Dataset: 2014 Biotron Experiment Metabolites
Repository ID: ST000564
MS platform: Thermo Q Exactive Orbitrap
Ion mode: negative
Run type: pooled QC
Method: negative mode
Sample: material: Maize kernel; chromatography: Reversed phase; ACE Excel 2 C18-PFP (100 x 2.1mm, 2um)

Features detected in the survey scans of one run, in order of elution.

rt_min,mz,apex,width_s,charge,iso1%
15.95,98.9553,1.0e5,27,-,-
15.95,111.0069,8.7e4,4,-,-
15.96,112.9721,6.1e4,3,-,-
15.96,113.0169,4.4e4,3,-,-
15.98,271.2274,4.6e4,30,-,-
15.99,140.9861,2.2e5,4,-,-
15.99,142.9817,1.9e5,3,-,-
15.99,962.5365,6.9e4,127,-,-
16.01,140.9861,2.0e5,5,-,-
16.01,98.9716,5.7e4,99,-,-
16.02,356.1864,1.4e5,5,1,21
16.04,963.5385,3.7e4,85,-,-
16.07,112.9538,4.5e4,6,-,-
16.10,140.9861,2.0e5,2,-,-
16.13,140.9861,1.9e5,1,-,-
16.13,142.9817,1.9e5,8,-,-
16.13,457.1840,3.9e4,8,1,35
16.14,100.9607,1.2e5,19,-,-
16.14,113.0177,4.2e4,5,-,-
16.15,790.5972,5.6e4,153,-,-
16.19,118.9240,3.9e4,40,-,-
16.20,100.9607,1.2e5,8,-,-
16.22,144.9771,9.5e4,14,-,-
16.24,106.0408,3.6e5,1,-,-
16.25,142.9817,1.9e5,11,-,-
16.26,747.5104,7.7e4,160,-,-
16.27,681.2945,6.7e4,6,1,38
16.29,140.9861,2.1e5,14,-,-
16.31,538.1265,4.3e4,91,-,-
16.31,112.9542,4.1e4,6,-,-
16.33,142.9815,1.8e5,1,-,-
16.35,100.9606,1.2e5,5,-,-
16.35,112.9724,6.0e4,8,-,-
16.37,142.9815,1.9e5,4,-,-
16.37,113.0168,4.7e4,8,-,-
16.38,533.1821,4.6e5,5,1,31
16.40,100.9606,1.1e5,1,-,-
16.40,843.6385,6.2e4,8,-,-
16.41,415.2081,3.3e5,6,1,24
16.41,325.2381,1.7e5,6,1,20
